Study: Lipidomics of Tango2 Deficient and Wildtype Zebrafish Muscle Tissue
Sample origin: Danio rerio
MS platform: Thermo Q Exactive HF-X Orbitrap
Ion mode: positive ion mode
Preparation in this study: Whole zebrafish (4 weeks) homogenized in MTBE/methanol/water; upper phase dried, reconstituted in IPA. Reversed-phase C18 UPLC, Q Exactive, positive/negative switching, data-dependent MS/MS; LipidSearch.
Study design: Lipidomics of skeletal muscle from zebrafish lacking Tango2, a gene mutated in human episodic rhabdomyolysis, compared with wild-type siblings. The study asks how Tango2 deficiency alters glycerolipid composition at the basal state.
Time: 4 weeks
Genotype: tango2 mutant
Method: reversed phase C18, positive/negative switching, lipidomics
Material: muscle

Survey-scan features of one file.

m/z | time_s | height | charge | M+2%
726.5060 | 571 | 1.2e7 | - | -
728.5591 | 571 | 8.9e6 | 1 | -
341.3050 | 571 | 6.8e6 | - | -
1559.1013 | 571 | 5.4e6 | - | -
1499.4102 | 571 | 3.7e6 | - | -
630.5094 | 572 | 5.6e7 | 1 | 11
335.2580 | 572 | 4.7e7 | 1 | -
848.6155 | 572 | 3.6e7 | 1 | -
595.4729 | 572 | 2.6e7 | 1 | -
1682.1764 | 572 | 2.4e7 | 1 | 43
1544.0680 | 572 | 1.6e7 | 1 | -
450.8096 | 572 | 1.0e7 | - | -
572.5243 | 572 | 8.8e6 | - | -
554.5133 | 572 | 8.4e6 | - | -
734.5779 | 572 | 6.6e6 | - | -
793.5927 | 572 | 6.0e6 | - | -
1533.0711 | 572 | 3.2e6 | - | -
772.5291 | 574 | 3.4e7 | 1 | -
862.5957 | 574 | 3.0e7 | 1 | -
1570.0837 | 574 | 2.9e7 | 1 | -
1656.1644 | 574 | 1.8e7 | 1 | 51
1694.1766 | 574 | 1.1e7 | 1 | -
888.6096 | 574 | 9.7e6 | 1 | -
823.5331 | 574 | 5.3e6 | - | -
1426.3956 | 574 | 3.3e6 | - | -
1628.1615 | 575 | 3.8e7 | 1 | 38
1732.1915 | 575 | 2.0e7 | 1 | 74
876.6097 | 575 | 1.8e7 | 1 | -
842.6071 | 575 | 1.0e7 | - | -
1636.1330 | 575 | 9.1e6 | - | -
1655.1825 | 575 | 7.2e6 | - | -
719.5710 | 576 | 3.1e7 | 1 | -
1634.1158 | 576 | 6.0e6 | 1 | -
201.7669 | 576 | 5.4e6 | - | -
550.3290 | 576 | 4.6e6 | - | -
769.4764 | 577 | 3.3e6 | - | -
1637.1394 | 579 | 9.4e6 | - | -
1624.6273 | 579 | 5.1e6 | - | -
204.8547 | 579 | 3.9e6 | - | -
1662.1438 | 579 | 3.9e6 | - | -
1546.0859 | 580 | 4.4e7 | 1 | 56
1596.1376 | 580 | 3.9e7 | 1 | 65
1592.1442 | 580 | 3.2e7 | 1 | 41
1524.1042 | 580 | 2.9e7 | 1 | -
1570.1233 | 580 | 2.7e7 | - | -
844.5270 | 580 | 1.2e7 | 1 | -
1651.1441 | 580 | 5.3e6 | - | -
773.5378 | 580 | 3.5e6 | - | -
714.5070 | 581 | 5.7e7 | 1 | -
573.4880 | 581 | 5.0e7 | 1 | -
786.5639 | 581 | 4.2e7 | 1 | -
828.5524 | 581 | 4.2e7 | 1 | -
1572.1194 | 581 | 3.5e7 | 1 | -
1584.1418 | 581 | 2.4e7 | 1 | -
1512.1034 | 581 | 2.3e7 | - | -
882.5989 | 581 | 1.8e7 | 1 | -
1454.0258 | 581 | 1.6e7 | 1 | -
613.5190 | 581 | 1.4e7 | 1 | -
1522.0812 | 581 | 1.3e7 | - | -
870.5418 | 581 | 8.2e6 | 1 | -
1556.1346 | 581 | 5.8e6 | - | -
982.2798 | 581 | 2.7e6 | - | -
934.6319 | 582 | 5.0e7 | 1 | 26
1626.1502 | 582 | 4.9e7 | 1 | -
1480.0400 | 582 | 3.6e7 | 1 | 53
854.5669 | 582 | 3.1e7 | 1 | 29
725.5515 | 582 | 2.3e7 | 1 | -
680.5243 | 582 | 2.2e7 | 1 | -
762.5043 | 582 | 1.8e7 | 1 | -
1610.1593 | 582 | 1.6e7 | 1 | -
663.4985 | 582 | 1.4e7 | 1 | -
1510.0860 | 582 | 1.2e7 | 1 | -
1625.1495 | 582 | 9.4e6 | - | -
774.5398 | 582 | 7.2e6 | 1 | -
1569.1401 | 582 | 3.3e6 | - | -
804.5914 | 584 | 5.0e7 | 1 | -
1541.1366 | 584 | 4.4e7 | - | -
335.2580 | 584 | 1.8e7 | - | -
1690.1813 | 584 | 1.6e7 | 1 | 55
716.5569 | 584 | 1.4e7 | - | -
1608.1689 | 584 | 1.2e7 | 1 | -
1652.1635 | 584 | 1.1e7 | 1 | -
1582.1514 | 584 | 1.1e7 | 1 | -
818.6064 | 584 | 1.1e7 | 1 | -
1670.1798 | 584 | 9.5e6 | 1 | -
1560.1317 | 584 | 8.7e6 | 1 | -
1062.7524 | 584 | 8.5e6 | - | -
851.6000 | 584 | 6.3e6 | - | -
337.2734 | 584 | 5.9e6 | - | -
1529.1319 | 584 | 5.2e6 | - | -
383.3304 | 584 | 4.0e6 | - | -
240.2320 | 584 | 3.8e6 | - | -
884.6170 | 585 | 3.9e7 | 1 | -
639.4989 | 585 | 2.9e7 | 1 | -
804.5519 | 585 | 1.5e7 | 1 | -
910.6328 | 585 | 1.4e7 | 1 | -
816.5520 | 585 | 1.3e7 | 1 | -
831.5728 | 585 | 1.2e7 | - | -
429.3727 | 585 | 7.9e6 | - | -
880.5858 | 585 | 7.7e6 | - | -
798.5435 | 585 | 7.5e6 | - | -
685.6240 | 585 | 6.9e6 | - | -
874.5957 | 585 | 6.4e6 | - | -
368.4250 | 585 | 4.9e6 | - | -
1203.3380 | 585 | 4.3e6 | - | -
802.5388 | 585 | 3.3e6 | - | -
727.5757 | 586 | 3.4e7 | 1 | -
717.5438 | 586 | 2.4e7 | - | -
822.5294 | 586 | 1.8e7 | 1 | -
656.5251 | 586 | 1.7e7 | 1 | -
1599.1568 | 586 | 1.5e7 | - | -
569.5415 | 586 | 1.4e7 | - | -
776.5816 | 586 | 9.8e6 | 1 | -
667.6136 | 586 | 9.1e6 | - | -
722.5680 | 586 | 7.3e6 | - | -
715.5752 | 586 | 6.2e6 | - | -
339.2894 | 586 | 6.0e6 | - | -
368.3890 | 586 | 4.4e6 | - | -
1500.4104 | 586 | 3.1e6 | - | -
1205.3345 | 586 | 2.7e6 | - | -
752.5232 | 587 | 5.0e7 | 1 | -
611.5042 | 587 | 2.8e7 | 1 | -
1513.1085 | 587 | 2.0e7 | - | -
1536.1393 | 587 | 1.9e7 | 1 | -
385.2739 | 587 | 1.8e7 | 1 | -
713.5145 | 587 | 1.7e7 | - | -
810.5291 | 587 | 1.4e7 | 1 | 60
1484.1083 | 587 | 1.2e7 | 1 | 55
589.5190 | 587 | 1.1e7 | 1 | -
691.5758 | 587 | 1.1e7 | - | -
734.5140 | 587 | 9.7e6 | 1 | -
1596.1010 | 587 | 9.3e6 | - | -
1570.0815 | 587 | 8.5e6 | - | -
693.5450 | 587 | 6.4e6 | - | -
779.5415 | 587 | 4.9e6 | - | -
313.2738 | 587 | 4.6e6 | - | -
1131.3161 | 587 | 4.5e6 | - | -
695.5034 | 587 | 4.4e6 | - | -
980.2774 | 587 | 4.0e6 | - | -
601.4833 | 587 | 3.9e6 | - | -
1472.1112 | 589 | 3.2e7 | 1 | 56
1476.1031 | 589 | 2.8e7 | 1 | 45
1450.0881 | 589 | 1.5e7 | 1 | 46
754.5750 | 589 | 1.3e7 | 1 | -
1424.0713 | 589 | 1.3e7 | 1 | -
1504.0321 | 589 | 1.1e7 | 1 | -
1533.1552 | 589 | 1.1e7 | - | -
1517.0322 | 589 | 7.7e6 | - | -
748.5882 | 589 | 7.1e6 | 1 | -
1462.0873 | 589 | 6.6e6 | 1 | -
1623.1005 | 589 | 6.1e6 | - | -
1057.2965 | 589 | 5.2e6 | - | -
933.5492 | 589 | 3.5e6 | - | -
798.5970 | 590 | 4.6e7 | 1 | -
911.5643 | 590 | 3.4e7 | 1 | 21
1412.0708 | 590 | 3.4e7 | 1 | 34
1498.1286 | 590 | 3.3e7 | 1 | 71
1470.0548 | 590 | 2.9e7 | 1 | -
1549.1441 | 590 | 2.8e7 | - | -
1675.0810 | 590 | 2.3e7 | 1 | 65
824.6177 | 590 | 2.3e7 | 1 | -
928.5909 | 590 | 1.9e7 | 1 | 22
786.5030 | 590 | 1.4e7 | 1 | -
1535.0818 | 590 | 1.3e7 | - | -
740.5598 | 590 | 1.1e7 | 1 | -
430.3803 | 590 | 1.0e7 | - | -
1701.1005 | 590 | 1.0e7 | 1 | 52
1560.1012 | 590 | 6.7e6 | - | -
282.2791 | 590 | 5.5e6 | - | -
802.4778 | 590 | 4.1e6 | - | -
1659.1801 | 590 | 3.8e6 | - | -
445.3677 | 590 | 3.6e6 | - | -
826.5951 | 591 | 6.1e7 | 1 | 15
1438.0848 | 591 | 5.4e7 | 1 | 45
1496.0706 | 591 | 3.7e7 | 1 | -
800.5791 | 591 | 3.6e7 | 1 | -
1581.0682 | 591 | 3.4e7 | 1 | -
1546.0849 | 591 | 3.4e7 | 1 | -
1527.1211 | 591 | 3.0e7 | - | -
1575.1549 | 591 | 1.7e7 | - | -
690.5443 | 591 | 1.3e7 | 1 | -
354.2790 | 591 | 1.1e7 | - | -
492.4777 | 591 | 6.4e6 | - | -
586.5413 | 591 | 5.0e6 | - | -
568.5296 | 591 | 4.0e6 | - | -
1572.1030 | 592 | 5.0e7 | 1 | -
1502.1197 | 592 | 3.7e7 | 1 | -
1522.0875 | 592 | 3.5e7 | - | -
1584.0975 | 592 | 1.8e7 | 1 | -
1598.1185 | 592 | 1.8e7 | 1 | -
1410.1117 | 592 | 6.8e6 | - | -
1610.1166 | 594 | 1.4e7 | 1 | -
786.5808 | 594 | 1.3e7 | - | -
1486.0361 | 594 | 5.8e6 | 1 | -
1654.1799 | 595 | 2.4e7 | 1 | 61
888.6108 | 595 | 1.9e7 | 1 | 18
1494.1275 | 595 | 1.4e7 | 1 | -
1473.1352 | 595 | 1.1e7 | - | -
1512.0474 | 595 | 7.4e6 | 1 | -
844.6173 | 595 | 7.0e6 | - | -
717.5919 | 595 | 4.9e6 | - | -
848.6134 | 596 | 2.8e7 | 1 | -
1441.2170 | 596 | 2.3e7 | - | -
685.5653 | 596 | 2.1e7 | 1 | -
1627.1530 | 596 | 1.8e7 | - | -
1537.1707 | 596 | 1.7e7 | - | -
1474.1343 | 596 | 1.7e7 | 1 | -
1509.1383 | 596 | 1.5e7 | 1 | -
364.2612 | 596 | 6.1e6 | - | -
1535.1547 | 596 | 5.7e6 | - | -
226.1203 | 596 | 5.2e6 | - | -
1447.1244 | 596 | 5.1e6 | 1 | 84
1558.1352 | 596 | 5.1e6 | - | -
520.5098 | 596 | 4.1e6 | - | -
863.6263 | 596 | 3.6e6 | - | -
1425.3917 | 596 | 3.5e6 | - | -
752.5231 | 597 | 4.0e7 | 1 | -
728.5243 | 597 | 2.9e7 | 1 | -
842.5677 | 597 | 2.5e7 | 1 | 19
587.5042 | 597 | 2.5e7 | 1 | -
737.6412 | 597 | 2.4e7 | - | -
698.5562 | 597 | 2.4e7 | 1 | -
611.5044 | 597 | 2.2e7 | - | -
1470.1964 | 597 | 2.1e7 | 1 | 36
864.6100 | 597 | 1.6e7 | 1 | -
725.5569 | 597 | 1.4e7 | 1 | -
581.4939 | 597 | 1.4e7 | - | -
826.5517 | 597 | 1.4e7 | 1 | 53
1558.2366 | 597 | 1.3e7 | 1 | -
1443.2238 | 597 | 1.0e7 | - | -
359.2582 | 597 | 8.9e6 | - | -
1634.1760 | 597 | 8.3e6 | 1 | -
665.5987 | 597 | 8.2e6 | 1 | -
1672.1913 | 597 | 8.0e6 | - | -
701.5516 | 597 | 6.6e6 | - | -
717.5622 | 597 | 6.5e6 | - | -
678.5451 | 597 | 6.2e6 | - | -
264.2686 | 597 | 5.5e6 | - | -
721.5873 | 597 | 5.2e6 | - | -
709.5830 | 597 | 5.2e6 | - | -
1454.0589 | 597 | 4.9e6 | 1 | -
518.4932 | 597 | 3.8e6 | - | -
1622.1693 | 597 | 3.5e6 | - | -
983.8756 | 598 | 4.6e7 | 1 | 25
816.5538 | 598 | 4.3e7 | 1 | -
1496.2138 | 598 | 3.1e7 | 1 | 50
1584.1638 | 598 | 2.4e7 | 1 | 67
754.5752 | 598 | 1.9e7 | - | -
675.5358 | 598 | 1.9e7 | 1 | -
754.5354 | 598 | 1.6e7 | - | -
963.9057 | 598 | 1.5e7 | 1 | -
778.5739 | 598 | 1.4e7 | - | -
1488.1647 | 598 | 1.2e7 | - | -
639.4986 | 598 | 1.0e7 | - | -
656.5267 | 598 | 9.5e6 | - | -
1660.1887 | 598 | 8.6e6 | - | -
1480.0750 | 598 | 6.8e6 | - | -
965.8645 | 598 | 6.5e6 | 1 | -
1482.0838 | 598 | 5.0e6 | - | -
1522.2240 | 598 | 5.0e6 | - | -
384.3260 | 598 | 4.6e6 | - | -
731.5782 | 598 | 4.1e6 | - | -
1202.3348 | 598 | 3.7e6 | - | -
1549.1412 | 600 | 3.7e7 | - | -
816.5920 | 600 | 2.1e7 | 1 | -
1500.1399 | 600 | 2.0e7 | 1 | -
1574.1520 | 600 | 1.4e7 | - | -
774.6000 | 600 | 1.1e7 | 1 | -
787.5311 | 600 | 4.8e6 | - | -
1636.1890 | 601 | 1.1e7 | 1 | 56
764.5771 | 601 | 8.9e6 | - | -
606.5092 | 601 | 6.9e6 | - | -
1507.0912 | 601 | 5.7e6 | - | -
589.4834 | 602 | 9.6e6 | 1 | -
571.4727 | 602 | 7.5e6 | - | -
1596.1167 | 602 | 6.6e6 | - | -
311.2580 | 602 | 5.6e6 | - | -
1622.1319 | 602 | 4.7e6 | - | -
860.5782 | 602 | 4.4e6 | - | -
814.5972 | 602 | 3.9e6 | - | -
520.3402 | 602 | 3.4e6 | - | -
522.5978 | 603 | 1.2e7 | 1 | -
1645.1221 | 603 | 1.2e7 | 1 | -
910.6319 | 603 | 1.1e7 | 1 | -
496.3406 | 603 | 5.6e6 | - | -
887.5654 | 605 | 4.1e7 | 1 | 22
904.5913 | 605 | 3.5e7 | 1 | 18
218.8364 | 605 | 1.6e7 | - | -
1498.0856 | 605 | 1.4e7 | 1 | 45
341.3051 | 605 | 1.1e7 | 1 | -
928.6444 | 605 | 9.9e6 | 1 | -
1671.1414 | 605 | 9.1e6 | - | -
909.5472 | 605 | 5.8e6 | - | -
1723.1044 | 605 | 4.9e6 | 1 | -
502.3300 | 605 | 3.6e6 | - | -
1478.1174 | 606 | 5.1e7 | 1 | 47
886.6337 | 606 | 1.0e7 | 1 | -
572.4768 | 606 | 3.0e6 | - | -
1506.1444 | 607 | 4.3e7 | 1 | -
1562.1185 | 607 | 1.3e7 | 1 | -
1536.1061 | 607 | 1.1e7 | 1 | -
690.5076 | 607 | 1.0e7 | 1 | -
1653.0992 | 607 | 5.8e6 | - | -
1131.3153 | 607 | 4.6e6 | - | -
643.5301 | 607 | 4.4e6 | - | -
749.5866 | 608 | 4.4e7 | 1 | -
1512.1395 | 608 | 4.3e7 | 1 | 51
1611.1957 | 608 | 2.4e7 | - | -
1532.1675 | 608 | 2.1e7 | 1 | -
1533.0799 | 608 | 6.5e6 | - | -
1486.0877 | 608 | 5.6e6 | - | -
313.2735 | 608 | 4.3e6 | - | -
1686.2072 | 608 | 4.2e6 | - | -
824.6113 | 610 | 5.6e7 | 1 | -
1538.1560 | 610 | 5.4e7 | 1 | -
1626.1868 | 610 | 4.6e7 | 1 | 61
1528.1384 | 610 | 3.5e7 | 1 | -
1524.1309 | 610 | 3.0e7 | - | -
1588.1757 | 610 | 2.8e7 | 1 | -
520.5093 | 610 | 2.0e7 | 1 | -
700.5730 | 610 | 1.6e7 | 1 | -
1614.1815 | 610 | 1.6e7 | 1 | -
1598.1612 | 610 | 9.6e6 | 1 | -
1652.1995 | 610 | 8.0e6 | 1 | 84
858.5258 | 610 | 7.5e6 | 1 | -
1615.0740 | 610 | 5.7e6 | - | -
1624.1678 | 610 | 4.4e6 | - | -
282.2792 | 610 | 3.3e6 | - | -
615.4988 | 611 | 5.5e7 | 1 | -
878.6275 | 611 | 5.0e7 | 1 | 21
632.5256 | 611 | 3.0e7 | - | -
1630.1853 | 611 | 2.3e7 | 1 | 65
597.4885 | 611 | 2.0e7 | 1 | -
264.2687 | 611 | 1.8e7 | - | -
830.5695 | 611 | 1.7e7 | 1 | -
335.2582 | 611 | 1.6e7 | 1 | -
337.2738 | 611 | 1.4e7 | 1 | -
549.4880 | 611 | 8.3e6 | 1 | -
1672.0824 | 611 | 5.1e6 | 1 | -
1642.1839 | 612 | 3.6e7 | 1 | 77
936.6494 | 612 | 2.2e7 | 1 | 17
730.5747 | 612 | 1.9e7 | 1 | -
1526.1755 | 612 | 1.9e7 | - | -
669.5452 | 612 | 1.4e7 | 1 | -
844.6219 | 612 | 1.2e7 | 1 | -
1549.1790 | 612 | 1.2e7 | - | -
1668.1976 | 612 | 5.0e6 | 1 | -
1202.3366 | 612 | 4.4e6 | - | -
626.5528 | 612 | 3.0e6 | - | -
736.5281 | 613 | 3.5e7 | 1 | 16
736.5722 | 613 | 2.2e7 | 1 | -
266.2844 | 613 | 1.2e7 | - | -
574.5202 | 613 | 6.4e6 | - | -
863.5641 | 613 | 5.4e6 | - | -
880.5908 | 613 | 5.4e6 | - | -
1587.1015 | 613 | 4.1e6 | - | -
385.2739 | 615 | 4.3e7 | 1 | -
1496.0456 | 615 | 3.8e7 | 1 | 50
633.5259 | 615 | 2.3e7 | 1 | -
364.2613 | 615 | 2.1e7 | 1 | -
1559.1221 | 615 | 1.6e7 | 1 | -
1452.0959 | 615 | 1.6e7 | 1 | 56
804.5539 | 615 | 1.5e7 | 1 | -
1584.0612 | 615 | 1.4e7 | 1 | 71
1562.2104 | 615 | 1.4e7 | 1 | -
712.5726 | 615 | 1.2e7 | 1 | -
1485.1625 | 615 | 1.1e7 | 1 | 98
770.5102 | 615 | 1.0e7 | 1 | -
508.2829 | 615 | 8.5e6 | - | -
1463.1576 | 615 | 8.4e6 | - | -
1611.0848 | 615 | 8.1e6 | 1 | -
663.5354 | 615 | 6.3e6 | 1 | -
1610.0817 | 615 | 5.1e6 | - | -
354.2792 | 615 | 4.7e6 | - | -
550.5199 | 615 | 2.8e6 | - | -
766.5753 | 616 | 5.7e7 | 1 | -
804.5914 | 616 | 3.7e7 | 1 | -
1522.0651 | 616 | 2.6e7 | 1 | -
1527.0556 | 616 | 2.0e7 | - | -
1440.1034 | 616 | 1.8e7 | 1 | 40
1489.1710 | 616 | 1.7e7 | 1 | -
1511.1784 | 616 | 1.4e7 | 1 | 107
1534.1111 | 616 | 1.4e7 | 1 | -
1553.0612 | 616 | 1.1e7 | - | -
1464.0363 | 616 | 1.1e7 | 1 | -
1469.0756 | 616 | 1.1e7 | - | -
556.5306 | 616 | 1.0e7 | 1 | -
390.2771 | 616 | 9.8e6 | - | -
559.4726 | 616 | 9.5e6 | - | -
1587.2096 | 616 | 7.7e6 | - | -
1425.1380 | 616 | 7.4e6 | 1 | -
594.5093 | 616 | 7.0e6 | 1 | -
1548.0932 | 616 | 6.9e6 | - | -
1461.1416 | 616 | 6.9e6 | - | -
538.5197 | 616 | 5.4e6 | - | -
483.5270 | 616 | 5.3e6 | - | -
980.2798 | 616 | 3.0e6 | - | -
752.6078 | 617 | 5.1e7 | - | -
1490.0531 | 617 | 2.4e7 | 1 | -
495.5269 | 617 | 2.3e7 | 1 | -
